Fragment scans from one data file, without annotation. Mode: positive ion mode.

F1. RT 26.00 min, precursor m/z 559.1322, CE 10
{"peakList": {"82.9185": 3, "117.1237": 3, "143.0153": 3, "256.0040": 3, "272.7607": 4, "291.0994": 3, "334.1956": 2, "391.8706": 4, "436.8552": 3, "439.9626": 3, "456.3021": 4, "489.4926": 3, "526.9937": 3, "559.1321": 100}}

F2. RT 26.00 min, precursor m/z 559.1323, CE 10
{"peakList": {"80.9820": 4, "129.0650": 5, "259.2433": 4, "288.9663": 4, "346.2204": 3, "358.4267": 5, "379.4061": 4, "398.2950": 3, "405.8761": 4, "451.2672": 4, "470.3022": 4, "515.2650": 4, "555.4261": 4, "559.1321": 100}}

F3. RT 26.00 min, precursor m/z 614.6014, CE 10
{"peakList": {"65.9721": 4, "97.1332": 5, "220.2778": 4, "231.7646": 3, "272.2292": 6, "316.9230": 4, "471.5107": 5, "526.0209": 5, "552.4858": 4, "605.3466": 5, "614.6002": 100}}

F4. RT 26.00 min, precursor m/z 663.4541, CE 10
{"peakList": {"62.0254": 2, "69.9701": 5, "94.0590": 4, "115.0862": 4, "165.2095": 3, "173.0784": 7, "210.1285": 3, "229.0370": 5, "322.2495": 5, "438.4255": 5, "473.2591": 4, "526.4038": 5, "591.6583": 3, "607.3900": 23, "663.4530": 100}}

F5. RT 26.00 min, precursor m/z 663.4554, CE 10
{"peakList": {"65.9576": 3, "67.8955": 3, "69.8903": 5, "98.0669": 5, "134.8217": 3, "153.9457": 5, "192.0238": 5, "237.1869": 4, "240.9819": 3, "249.0103": 4, "362.4235": 3, "375.9559": 5, "409.0780": 5, "458.1180": 5, "586.4368": 5, "607.3933": 26, "663.4550": 100}}

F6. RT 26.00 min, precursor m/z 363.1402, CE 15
{"peakList": {"159.1154": 100, "199.1100": 6, "201.1253": 2, "281.1147": 4, "299.1249": 3, "363.1402": 28}}

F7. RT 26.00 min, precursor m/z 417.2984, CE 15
{"peakList": {"87.9470": 3, "94.0922": 3, "106.9067": 3, "154.0935": 4, "173.0786": 3, "228.9982": 16, "230.9937": 6, "359.8163": 3, "397.1613": 4, "417.2978": 100}}

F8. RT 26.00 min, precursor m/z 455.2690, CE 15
{"peakList": {"80.9480": 3, "98.9333": 3, "100.9767": 2, "103.0026": 4, "112.9889": 3, "127.9344": 3, "142.0439": 4, "208.9833": 3, "237.8903": 4, "251.9003": 3, "283.0748": 3, "286.8979": 4, "288.9214": 4, "297.1029": 3, "297.1372": 5, "306.8961": 5, "314.8494": 4, "315.1478": 21, "333.1586": 9, "338.1639": 4, "351.8788": 3, "386.8639": 5, "390.7995": 8, "391.7990": 4, "409.4233": 4, "435.2388": 3, "455.2689": 100}}

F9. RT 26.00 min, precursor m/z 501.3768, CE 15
{"peakList": {"66.9584": 1, "80.9480": 2, "107.1197": 1, "150.9214": 2, "159.9392": 2, "181.1268": 2, "217.9682": 2, "273.1388": 2, "292.9871": 2, "295.9815": 2, "311.6779": 2, "370.7903": 2, "413.0746": 2, "421.1321": 2, "501.3772": 100}}

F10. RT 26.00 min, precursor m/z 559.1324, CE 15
{"peakList": {"50.0086": 3, "63.9236": 2, "84.9487": 2, "85.1172": 3, "151.1206": 4, "170.0124": 3, "172.1172": 3, "174.0473": 3, "201.2569": 3, "267.0280": 3, "274.8056": 3, "274.8871": 4, "319.1458": 3, "330.0372": 3, "415.2350": 3, "424.8284": 3, "551.1186": 3, "552.7303": 3, "559.1325": 100}}

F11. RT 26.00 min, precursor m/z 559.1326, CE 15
{"peakList": {"112.0813": 2, "119.0657": 1, "143.9881": 2, "195.2049": 2, "222.9891": 2, "228.9357": 2, "299.2196": 2, "355.0119": 2, "400.4211": 2, "502.4431": 2, "504.2068": 2, "526.5860": 2, "559.1321": 100}}

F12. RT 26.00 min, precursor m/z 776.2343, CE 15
{"peakList": {"83.9343": 4, "96.8924": 2, "114.0663": 7, "167.0560": 5, "178.1774": 4, "178.2053": 7, "200.8981": 4, "223.0639": 13, "252.8435": 5, "277.8062": 4, "281.0524": 7, "297.0827": 24, "299.0624": 20, "300.7263": 4, "304.6685": 4, "330.1288": 4, "341.3280": 2, "355.0709": 23, "371.1020": 100, "423.1285": 4, "429.0894": 27, "441.8715": 4, "445.1216": 34, "463.1255": 4, "491.2045": 4, "493.1176": 4, "498.1270": 4, "503.1087": 17, "634.2731": 4, "694.1110": 3, "707.3260": 4, "733.4951": 4, "736.6529": 4, "754.8472": 5}}

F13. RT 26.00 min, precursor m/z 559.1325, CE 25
{"peakList": {"122.8362": 2, "143.1581": 4, "210.0816": 2, "220.9350": 7, "258.3154": 4, "274.1337": 3, "312.3837": 4, "326.6991": 4, "501.6054": 4, "559.1320": 100}}

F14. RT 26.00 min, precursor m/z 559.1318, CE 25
{"peakList": {"53.9433": 3, "57.9913": 3, "70.0690": 3, "80.9480": 4, "101.9882": 2, "117.0102": 3, "118.8653": 3, "166.9291": 2, "216.9258": 3, "298.3416": 3, "398.2543": 4, "509.2943": 3, "559.1320": 100}}

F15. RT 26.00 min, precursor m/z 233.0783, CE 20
{"peakList": {"65.0533": 3, "79.0603": 3, "84.9597": 4, "86.9075": 3, "106.0830": 2, "119.0014": 5, "145.0172": 5, "162.8956": 4, "163.0279": 28, "189.0431": 15, "194.9110": 7, "207.0541": 21, "209.9783": 8, "210.7992": 2, "215.0891": 12, "222.1305": 3, "233.0790": 100}}

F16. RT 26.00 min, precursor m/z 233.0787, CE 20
{"peakList": {"96.9219": 6, "99.0784": 4, "105.0382": 3, "163.0277": 10, "181.0380": 12, "186.0438": 4, "204.0545": 8, "205.0274": 4, "206.0086": 4, "207.0544": 21, "209.9778": 4, "212.9206": 4, "215.0894": 10, "225.0659": 3, "230.0706": 7, "233.0788": 100}}

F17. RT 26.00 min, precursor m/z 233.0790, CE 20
{"peakList": {"53.0739": 3, "72.8995": 4, "84.9599": 5, "96.9221": 6, "112.9151": 4, "119.0016": 6, "134.1474": 2, "139.9893": 3, "145.0176": 7, "150.9962": 4, "153.0287": 11, "163.0282": 19, "180.8723": 4, "189.0438": 7, "194.9117": 12, "195.9085": 5, "203.0123": 4, "206.9116": 3, "207.0540": 15, "210.8988": 6, "212.9221": 5, "213.9198": 4, "215.0892": 8, "222.0365": 2, "233.0793": 100}}

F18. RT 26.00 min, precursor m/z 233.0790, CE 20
{"peakList": {"84.9599": 8, "96.9220": 5, "100.9916": 4, "103.1010": 3, "105.0694": 4, "109.9122": 4, "134.8242": 2, "145.0175": 6, "163.0281": 17, "176.9007": 5, "177.1278": 4, "177.8996": 3, "186.0444": 5, "187.8830": 8, "189.0440": 13, "194.9113": 14, "195.9093": 6, "207.0546": 14, "209.9003": 4, "210.8990": 21, "212.9222": 5, "213.9203": 5, "215.0893": 4, "233.0796": 100}}

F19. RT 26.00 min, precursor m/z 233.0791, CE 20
{"peakList": {"84.9599": 6, "96.9219": 4, "119.0016": 6, "145.1192": 2, "153.0290": 6, "153.0753": 4, "163.0280": 22, "176.9017": 4, "187.8833": 5, "189.0439": 20, "194.9116": 14, "195.9096": 6, "206.1917": 4, "207.0545": 17, "210.8994": 13, "212.9221": 10, "213.9201": 4, "218.0020": 4, "233.0794": 100}}

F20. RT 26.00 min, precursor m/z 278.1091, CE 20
{"peakList": {"73.0800": 2, "75.9534": 2, "77.9730": 2, "114.0182": 4, "114.8496": 4, "158.1390": 4, "159.8573": 4, "175.8382": 4, "225.0062": 3, "233.0699": 4, "272.8926": 3, "278.1091": 100}}

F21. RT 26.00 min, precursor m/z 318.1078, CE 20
{"peakList": {"97.1153": 3, "114.9662": 3, "169.0827": 3, "199.1340": 3, "252.8961": 4, "253.8627": 4, "253.8989": 4, "254.8943": 6, "271.8930": 9, "276.8993": 13, "277.0807": 3, "293.0745": 4, "294.9100": 20, "295.0905": 100, "305.0858": 6, "308.8087": 4, "318.1066": 34}}

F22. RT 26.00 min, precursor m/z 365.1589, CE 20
{"peakList": {"76.8763": 1, "80.9479": 3, "89.9635": 1, "126.1214": 2, "159.1637": 2, "296.8694": 2, "365.1577": 100}}

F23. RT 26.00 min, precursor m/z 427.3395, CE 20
{"peakList": {"56.9957": 1, "62.9232": 1, "72.9251": 1, "107.9669": 1, "191.1902": 1, "192.8270": 1, "257.0822": 1, "265.3321": 1, "273.2924": 1, "302.7017": 1, "304.7916": 1, "333.3643": 1, "427.3393": 100}}

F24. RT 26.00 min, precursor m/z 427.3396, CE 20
{"peakList": {"51.0313": 1, "58.9712": 1, "80.9376": 1, "199.2247": 2, "210.9889": 2, "215.1396": 1, "234.9314": 2, "306.9934": 2, "427.3398": 100}}

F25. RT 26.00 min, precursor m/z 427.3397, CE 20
{"peakList": {"53.0202": 1, "107.9980": 1, "142.0757": 1, "145.9711": 2, "173.8130": 1, "178.2260": 3, "239.8509": 1, "255.1805": 1, "264.7958": 1, "427.3394": 100}}

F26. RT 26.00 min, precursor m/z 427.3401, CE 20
{"peakList": {"60.0635": 2, "69.0797": 2, "77.0682": 2, "117.1466": 2, "156.8977": 2, "178.2258": 3, "200.0419": 2, "219.8951": 2, "373.0051": 2, "414.3907": 2, "427.3394": 100}}

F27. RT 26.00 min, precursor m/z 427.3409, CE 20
{"peakList": {"54.0198": 1, "55.0595": 1, "116.9015": 1, "128.8991": 1, "131.9047": 1, "159.9681": 1, "195.1389": 1, "227.9011": 1, "235.2978": 1, "260.8550": 1, "268.0074": 1, "308.6671": 1, "413.4763": 1, "427.3400": 100}}

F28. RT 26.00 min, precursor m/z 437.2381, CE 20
{"peakList": {"100.0242": 2, "178.2270": 8, "184.1984": 2, "198.7880": 4, "206.9144": 3, "220.9341": 7, "270.7960": 3, "288.9219": 9, "295.2101": 3, "307.6979": 4, "316.0453": 4, "334.1203": 4, "346.0093": 4, "379.3481": 4, "415.2007": 5, "437.2361": 100}}

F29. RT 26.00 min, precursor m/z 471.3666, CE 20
{"peakList": {"51.9110": 1, "70.9656": 2, "91.9729": 1, "128.8276": 1, "147.1270": 2, "163.9762": 1, "260.8079": 1, "282.9055": 3, "285.0244": 2, "364.8390": 2, "380.2714": 1, "380.8963": 3, "463.7412": 2, "471.3668": 100}}

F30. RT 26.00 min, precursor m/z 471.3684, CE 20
{"peakList": {"58.9178": 2, "61.0567": 3, "100.0540": 2, "111.1311": 2, "163.9927": 2, "194.9644": 2, "302.3416": 1, "324.1916": 2, "331.9352": 2, "359.9300": 2, "399.4469": 2, "416.2737": 2, "419.2081": 2, "471.3663": 100}}

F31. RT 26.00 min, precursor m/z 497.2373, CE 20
{"peakList": {"53.9690": 6, "65.0567": 3, "65.9883": 6, "83.9577": 4, "106.1339": 4, "151.9445": 6, "223.9567": 6, "239.1991": 6, "283.1766": 6, "307.9829": 8, "321.3441": 6, "325.8210": 7, "333.8831": 7, "349.1768": 6, "356.3964": 7, "359.7744": 8, "446.4102": 7, "468.2760": 7, "491.7352": 7, "497.2374": 100}}

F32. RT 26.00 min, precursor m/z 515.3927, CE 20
{"peakList": {"69.0170": 1, "110.1460": 2, "162.9097": 2, "184.0251": 1, "258.9671": 2, "303.7865": 2, "306.7291": 2, "337.1599": 2, "365.7255": 2, "382.3305": 2, "426.0999": 2, "444.6559": 2, "515.3932": 100}}

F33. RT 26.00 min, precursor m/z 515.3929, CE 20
{"peakList": {"68.9225": 4, "80.9321": 2, "93.0879": 3, "185.8046": 3, "210.8143": 3, "215.8286": 3, "217.0891": 2, "240.7435": 2, "248.8906": 3, "296.2195": 3, "307.0497": 3, "335.3313": 2, "343.8039": 4, "354.2269": 3, "355.8090": 3, "419.3747": 3, "469.5738": 3, "515.3927": 100}}

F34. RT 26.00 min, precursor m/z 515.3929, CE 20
{"peakList": {"115.9715": 2, "118.0001": 2, "178.2290": 4, "183.1713": 2, "187.2240": 3, "192.1836": 2, "206.0030": 3, "220.7969": 2, "238.9374": 1, "254.9122": 2, "337.7747": 3, "387.2556": 2, "387.9078": 2, "388.7570": 3, "403.9247": 2, "476.1822": 3, "515.3931": 100}}

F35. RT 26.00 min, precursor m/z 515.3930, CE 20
{"peakList": {"62.0027": 3, "163.8773": 5, "228.1630": 3, "230.8061": 4, "254.9770": 4, "306.3470": 4, "307.1082": 4, "361.3111": 4, "469.7457": 4, "485.2351": 4, "515.3932": 100}}

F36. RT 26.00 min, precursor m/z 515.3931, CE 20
{"peakList": {"60.0713": 2, "111.8572": 2, "114.1493": 3, "143.9971": 4, "236.2828": 3, "278.1688": 3, "285.7929": 4, "331.7386": 4, "363.3915": 3, "515.3929": 100}}

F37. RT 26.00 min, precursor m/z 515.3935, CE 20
{"peakList": {"65.0612": 1, "75.0123": 3, "80.0681": 1, "123.9432": 2, "134.8498": 2, "151.1072": 1, "159.9057": 2, "166.1492": 3, "215.8623": 3, "233.1409": 2, "233.1775": 3, "286.7672": 2, "344.8008": 4, "391.2563": 3, "482.4940": 3, "507.4679": 2, "515.3932": 100}}

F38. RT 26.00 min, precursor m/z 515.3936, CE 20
{"peakList": {"130.9882": 4, "174.1981": 3, "344.7899": 3, "360.3788": 3, "400.2545": 3, "429.0047": 4, "468.1079": 3, "471.7960": 3, "515.3926": 100}}

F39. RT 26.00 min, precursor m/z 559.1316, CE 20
{"peakList": {"66.0337": 2, "164.9760": 3, "176.2170": 3, "215.7951": 4, "227.2118": 2, "253.9028": 4, "256.0914": 4, "261.1237": 4, "322.8040": 4, "345.1340": 4, "425.9784": 4, "449.6586": 4, "559.1320": 100}}

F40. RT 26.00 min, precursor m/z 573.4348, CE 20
{"peakList": {"52.9892": 4, "89.0601": 5, "133.0861": 5, "348.7604": 3, "361.9574": 5, "363.8036": 4, "423.6599": 3, "498.8314": 4, "570.2952": 4, "573.4353": 100}}

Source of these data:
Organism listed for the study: Homo sapiens
Study: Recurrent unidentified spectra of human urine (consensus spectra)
